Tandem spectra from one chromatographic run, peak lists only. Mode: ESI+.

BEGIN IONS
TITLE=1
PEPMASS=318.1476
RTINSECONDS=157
168.0549 8
172.0850 10
175.0399 9
205.0956 13
216.9813 8
219.0804 13
263.0793 9
301.1299 12
316.1434 40
318.1485 100
END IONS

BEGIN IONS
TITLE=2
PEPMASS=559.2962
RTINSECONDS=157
109.0358 38
167.0774 34
195.1211 56
259.1175 47
285.1353 53
303.1510 48
315.1413 67
347.1689 47
391.1983 100
464.0476 31
END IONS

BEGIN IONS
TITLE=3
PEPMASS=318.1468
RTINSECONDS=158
153.0528 7
205.1029 10
214.0767 8
219.0793 7
221.0920 8
222.9212 11
270.8724 7
281.0894 9
316.1302 15
318.1489 100
END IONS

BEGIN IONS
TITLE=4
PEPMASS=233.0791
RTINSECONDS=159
101.0602 8
171.1019 9
197.0487 7
203.2113 2
211.0082 6
223.0609 7
228.9644 4
233.0791 100
END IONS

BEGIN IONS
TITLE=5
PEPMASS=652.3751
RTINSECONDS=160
133.0854 25
153.0546 25
197.0811 22
259.1159 26
303.1439 46
347.1714 89
391.1966 97
435.2244 21
603.3202 88
652.3749 100
END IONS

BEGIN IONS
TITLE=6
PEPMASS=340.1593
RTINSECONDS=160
89.0575 7
123.0417 8
133.0878 8
157.0815 5
219.0817 12
225.0988 6
262.1371 7
323.1494 5
338.1560 47
340.1628 100
END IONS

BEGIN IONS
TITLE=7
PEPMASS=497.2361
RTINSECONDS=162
133.0834 2
313.0974 2
315.1399 2
356.0065 2
374.1002 1
382.2726 2
392.8057 2
481.1209 2
495.2478 4
497.2367 100
END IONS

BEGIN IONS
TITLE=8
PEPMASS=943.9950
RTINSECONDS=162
243.9965 9
337.1478 11
368.9981 11
467.8610 10
483.1544 11
483.2188 9
596.7466 9
724.8384 11
725.2812 9
943.9909 100
END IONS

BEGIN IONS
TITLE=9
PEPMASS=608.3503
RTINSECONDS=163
197.0776 5
241.1101 5
285.1329 4
315.1338 4
347.1660 6
391.1962 12
435.2228 10
559.2933 12
605.2219 100
606.2246 49
END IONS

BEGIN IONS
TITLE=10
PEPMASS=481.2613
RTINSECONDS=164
207.1025 11
233.0831 17
253.0706 11
328.8471 10
337.1508 25
358.1646 11
359.1636 19
392.1763 10
428.8827 10
481.2604 100
END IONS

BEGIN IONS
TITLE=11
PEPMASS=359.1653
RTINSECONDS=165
153.0546 4
166.0567 3
173.0797 5
189.0457 5
233.0704 7
251.0790 5
277.0927 4
321.1331 4
343.1541 3
359.1659 100
END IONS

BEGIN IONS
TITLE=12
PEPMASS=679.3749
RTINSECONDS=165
153.0561 24
241.1082 22
259.1157 24
303.1415 44
347.1703 83
348.1765 21
391.1966 100
435.2231 63
436.2245 19
647.3471 22
END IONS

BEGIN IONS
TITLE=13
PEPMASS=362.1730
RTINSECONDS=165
153.0560 4
163.0657 4
181.0493 14
261.1342 3
332.2188 3
338.1486 4
359.6693 11
360.1667 16
360.6631 5
362.1736 100
END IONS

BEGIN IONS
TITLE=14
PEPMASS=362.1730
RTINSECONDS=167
167.0702 6
173.0585 2
173.0777 3
181.0489 4
195.0605 4
305.1523 3
359.6665 6
360.1707 18
360.6653 5
362.1727 100
END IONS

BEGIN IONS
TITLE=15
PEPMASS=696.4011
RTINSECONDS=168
153.0547 30
215.0909 23
259.1182 37
303.1457 41
347.1708 25
391.1936 46
435.2222 74
479.2469 74
647.3506 63
696.4031 100
END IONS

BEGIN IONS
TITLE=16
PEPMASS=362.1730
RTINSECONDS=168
129.0503 5
167.0701 5
173.0836 6
175.0790 4
197.0803 7
305.1591 7
359.6674 7
360.1656 15
360.6680 7
362.1725 100
END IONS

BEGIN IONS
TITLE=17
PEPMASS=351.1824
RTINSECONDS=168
133.0899 40
151.0969 60
173.0784 100
217.1035 59
259.1140 32
260.0802 34
261.1282 67
303.1397 36
305.1624 75
351.1777 84
END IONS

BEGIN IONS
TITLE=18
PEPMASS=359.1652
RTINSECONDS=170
173.0769 5
189.0456 5
207.0526 7
233.0670 11
251.0801 6
277.0977 6
337.1496 5
344.1568 3
347.1683 4
359.1648 100
END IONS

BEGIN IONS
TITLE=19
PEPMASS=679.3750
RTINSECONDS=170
241.1109 24
285.1339 21
303.1434 44
347.1706 81
391.1966 100
392.2002 19
435.2221 72
436.2232 22
479.2505 18
647.3473 35
END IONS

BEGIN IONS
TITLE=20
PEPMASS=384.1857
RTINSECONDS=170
129.0537 3
173.0777 4
217.1014 5
261.1288 3
305.1575 4
347.1609 3
349.1806 2
381.6811 11
382.1786 8
384.1870 100
END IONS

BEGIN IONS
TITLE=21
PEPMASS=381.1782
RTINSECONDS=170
173.0780 10
207.0532 8
217.1054 8
233.0717 9
261.1278 7
305.1574 7
347.1694 5
349.1854 7
365.1635 6
381.1772 100
END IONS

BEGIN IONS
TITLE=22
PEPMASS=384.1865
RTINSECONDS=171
153.0534 7
173.0789 5
217.1038 6
241.1056 4
303.1516 5
305.1561 3
306.1596 4
381.6797 21
382.1815 13
384.1844 100
END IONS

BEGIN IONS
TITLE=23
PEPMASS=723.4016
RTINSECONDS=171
197.0791 25
241.1059 33
285.1318 37
347.1686 56
391.1956 65
435.2198 88
479.2504 100
523.2764 47
567.3018 25
691.3764 38
END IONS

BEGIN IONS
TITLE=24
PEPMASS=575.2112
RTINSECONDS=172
250.1141 4
378.0459 3
445.1057 3
495.1502 4
506.1732 4
553.7824 3
572.3236 10
572.7062 6
573.3245 5
575.2097 100
END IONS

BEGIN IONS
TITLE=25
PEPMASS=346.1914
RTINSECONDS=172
89.0617 32
133.0867 41
153.0538 100
158.0759 29
167.0708 75
168.0207 35
250.1146 39
305.1130 30
326.1040 33
329.1482 30
END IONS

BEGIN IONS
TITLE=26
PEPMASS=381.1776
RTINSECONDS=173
133.0877 6
153.0560 6
173.0771 7
181.0476 11
217.1042 11
233.0736 7
261.1306 13
277.0935 8
347.1685 7
381.1765 100
END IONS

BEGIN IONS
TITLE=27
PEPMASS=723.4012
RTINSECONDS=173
109.0294 22
197.0821 20
285.1317 28
303.1428 41
347.1693 77
391.1952 100
392.1995 22
435.2262 77
479.2492 32
691.3793 35
END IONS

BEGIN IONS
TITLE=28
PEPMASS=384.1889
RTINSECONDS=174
89.0604 15
133.0852 33
151.0960 28
153.0533 17
177.1120 22
195.1241 43
239.1490 30
283.1740 13
381.6826 28
384.1860 100
END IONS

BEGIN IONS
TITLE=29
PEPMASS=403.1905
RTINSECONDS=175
133.0868 6
173.0787 9
217.1046 10
241.1085 4
261.1314 11
277.0984 5
305.1594 7
387.1719 5
391.2008 4
403.1908 100
END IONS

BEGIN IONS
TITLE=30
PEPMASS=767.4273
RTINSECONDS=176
241.1066 54
285.1329 36
303.1427 30
347.1786 26
373.1852 24
391.1960 37
435.2232 89
479.2529 78
523.2725 100
567.3010 44
END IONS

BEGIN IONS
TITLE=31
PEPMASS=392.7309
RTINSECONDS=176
87.0481 42
133.0881 47
137.0602 35
173.0760 34
177.0938 69
217.1051 73
239.1493 80
261.1313 37
305.1532 100
349.1871 40
END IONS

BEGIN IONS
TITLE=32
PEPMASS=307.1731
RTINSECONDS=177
105.0774 53
133.0923 100
144.0777 64
166.0893 63
181.0455 48
182.0505 44
230.0947 57
259.0740 58
285.0019 47
307.1708 54
END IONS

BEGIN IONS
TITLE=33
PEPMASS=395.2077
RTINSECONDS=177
173.0793 48
195.1195 18
217.1039 89
241.1042 18
261.1290 100
305.1586 32
347.1674 28
349.1865 21
391.2002 24
393.2119 18
END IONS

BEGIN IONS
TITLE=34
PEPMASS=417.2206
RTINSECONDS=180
173.0775 37
198.1059 16
217.1009 58
261.1303 100
285.1371 32
305.1566 38
347.1681 21
349.1793 38
392.1956 16
393.2087 40
END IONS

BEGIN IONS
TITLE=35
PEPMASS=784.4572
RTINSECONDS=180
109.0308 24
285.1330 41
395.0540 25
435.2130 44
479.2557 47
523.2672 60
567.3011 27
611.3318 26
735.4020 49
784.4499 100
END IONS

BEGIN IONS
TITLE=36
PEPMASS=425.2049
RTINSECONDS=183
109.0302 22
133.0882 25
167.0707 22
168.0730 20
217.1064 49
251.0777 22
261.1265 22
305.1595 24
329.1591 22
425.2039 100
END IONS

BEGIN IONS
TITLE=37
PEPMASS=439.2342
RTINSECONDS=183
195.1232 30
217.1049 100
261.1305 73
303.1466 32
305.1602 67
349.1807 52
393.2157 52
435.2250 35
437.2251 31
439.2278 31
END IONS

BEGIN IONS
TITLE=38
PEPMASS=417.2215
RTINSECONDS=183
109.0299 76
167.0744 100
177.1124 73
217.0859 69
236.0458 68
261.1315 78
276.0736 46
297.1639 45
330.1085 45
383.1523 75
END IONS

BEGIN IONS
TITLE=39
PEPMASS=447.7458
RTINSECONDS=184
153.0527 28
173.0804 70
195.1207 36
217.1045 100
261.1305 44
305.1570 29
349.1845 38
391.1983 35
423.2192 33
435.2153 32
END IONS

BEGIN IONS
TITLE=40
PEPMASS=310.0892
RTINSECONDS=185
165.0905 20
167.0696 40
183.0767 19
211.1278 19
227.0559 24
228.0618 22
235.1027 22
263.1038 31
291.1071 35
310.0904 100
END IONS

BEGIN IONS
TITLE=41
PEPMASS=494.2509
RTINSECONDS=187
173.0816 8
217.1072 8
261.1302 16
262.1283 9
305.1593 14
349.1814 10
491.2491 18
491.7484 21
492.2448 16
494.2503 100
END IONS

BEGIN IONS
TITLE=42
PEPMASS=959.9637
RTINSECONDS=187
277.1040 18
391.1870 20
526.3017 18
544.9660 19
748.4421 19
749.9257 18
889.1336 17
922.0074 18
957.9915 25
959.9647 100
END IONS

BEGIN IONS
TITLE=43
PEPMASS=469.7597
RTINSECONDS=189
89.0579 79
173.0764 100
217.1088 73
239.1501 45
261.1277 99
305.1551 91
327.2118 50
371.1997 43
435.2271 44
437.2234 62
END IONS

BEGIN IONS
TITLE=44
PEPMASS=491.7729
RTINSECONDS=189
89.0592 85
233.0762 55
241.1007 67
261.1293 89
277.0938 59
285.1366 62
305.1558 70
329.1620 52
349.1823 100
393.2049 86
END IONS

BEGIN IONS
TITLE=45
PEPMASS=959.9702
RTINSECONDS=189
303.1432 24
370.1362 19
424.4676 19
435.2225 28
449.1173 18
517.1529 18
707.3397 19
804.7854 20
958.0143 26
959.9576 100
END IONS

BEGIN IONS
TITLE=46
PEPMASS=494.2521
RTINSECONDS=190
133.0873 14
195.1202 11
239.1532 11
261.1322 18
350.1813 10
391.1982 11
491.2469 21
491.7415 16
492.2354 12
494.2542 100
END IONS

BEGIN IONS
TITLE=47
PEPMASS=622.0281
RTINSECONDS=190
167.1091 6
253.0513 7
271.0828 7
311.9502 7
457.9360 7
465.9382 7
535.1945 7
541.0104 6
619.3004 17
622.0296 100
END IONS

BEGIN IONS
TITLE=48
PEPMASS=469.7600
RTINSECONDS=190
99.0442 26
133.0878 29
153.0565 36
195.1242 100
199.1095 26
261.1294 64
283.1747 42
327.2092 39
445.2439 33
467.2715 30
END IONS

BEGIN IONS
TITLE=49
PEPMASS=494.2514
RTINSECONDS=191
109.0263 15
133.0869 24
173.0781 13
204.0787 12
217.1007 20
239.1456 11
349.1845 20
491.2430 39
491.7525 14
494.2535 100
END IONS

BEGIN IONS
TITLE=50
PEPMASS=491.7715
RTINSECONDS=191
120.0883 64
133.0838 98
181.1010 66
261.1281 86
339.6758 63
393.2031 64
435.2205 100
437.2410 69
475.7348 62
487.5472 63
END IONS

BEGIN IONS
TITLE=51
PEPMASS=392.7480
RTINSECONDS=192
89.0581 56
133.0852 100
177.1103 24
181.0477 26
193.0548 22
193.0905 23
221.1290 23
227.1750 44
267.0980 24
286.0491 23
END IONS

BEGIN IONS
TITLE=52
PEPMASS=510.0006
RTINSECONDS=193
250.9167 47
259.9388 29
313.0927 29
318.9285 31
321.9219 39
331.1078 41
416.0851 36
506.9131 42
507.4940 100
508.0019 43
END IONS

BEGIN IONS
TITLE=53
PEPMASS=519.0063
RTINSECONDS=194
193.0612 29
342.9120 20
495.1648 20
498.4887 50
498.5988 27
498.9995 24
507.5044 70
516.2638 89
516.7703 100
517.2727 22
END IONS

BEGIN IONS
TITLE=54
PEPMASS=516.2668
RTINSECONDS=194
153.0531 29
177.1109 33
313.1268 27
350.1919 26
429.0273 34
479.8372 32
489.7611 27
507.4964 41
513.2455 36
516.2666 100
END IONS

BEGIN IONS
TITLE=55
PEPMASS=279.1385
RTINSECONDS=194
150.1307 57
181.0521 100
181.1306 81
191.0565 65
194.0723 71
219.1008 68
224.9107 76
269.1890 71
277.1028 45
277.2151 44
END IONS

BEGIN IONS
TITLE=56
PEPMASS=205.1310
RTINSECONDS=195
97.1019 5
176.9833 5
178.1172 11
178.1366 4
184.0744 6
185.1076 4
193.0289 4
194.0709 4
195.0265 2
205.1304 100
END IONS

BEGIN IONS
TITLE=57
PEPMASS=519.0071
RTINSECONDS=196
233.0760 56
291.0371 36
309.1617 24
367.1042 24
451.9498 25
495.6631 27
498.4942 74
507.4971 100
508.0187 29
516.9824 25
END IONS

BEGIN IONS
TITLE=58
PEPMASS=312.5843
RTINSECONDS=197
160.9904 14
181.0487 100
197.0138 15
215.0205 17
248.0314 10
267.0542 20
291.0407 10
294.9175 11
295.0512 29
301.0792 15
END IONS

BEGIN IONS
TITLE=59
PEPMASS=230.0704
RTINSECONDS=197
105.0305 28
130.9998 20
149.0571 30
150.0629 15
151.0595 18
169.0428 18
211.0958 14
212.1516 14
225.0667 24
230.0692 100
END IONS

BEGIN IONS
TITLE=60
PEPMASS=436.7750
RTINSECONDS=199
89.0615 90
133.0864 63
177.1137 100
181.0478 78
261.1241 24
283.1719 40
337.1439 23
348.1650 24
387.1404 23
435.2336 58
END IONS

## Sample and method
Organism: Homo sapiens
MS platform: maXis
Material: facial skin swab
Clinical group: healthy
Extract: ethanol-water 1:1
Method: C18 reverse phase, ESI positive, maXis
Data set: Shiseido skin samples
Repository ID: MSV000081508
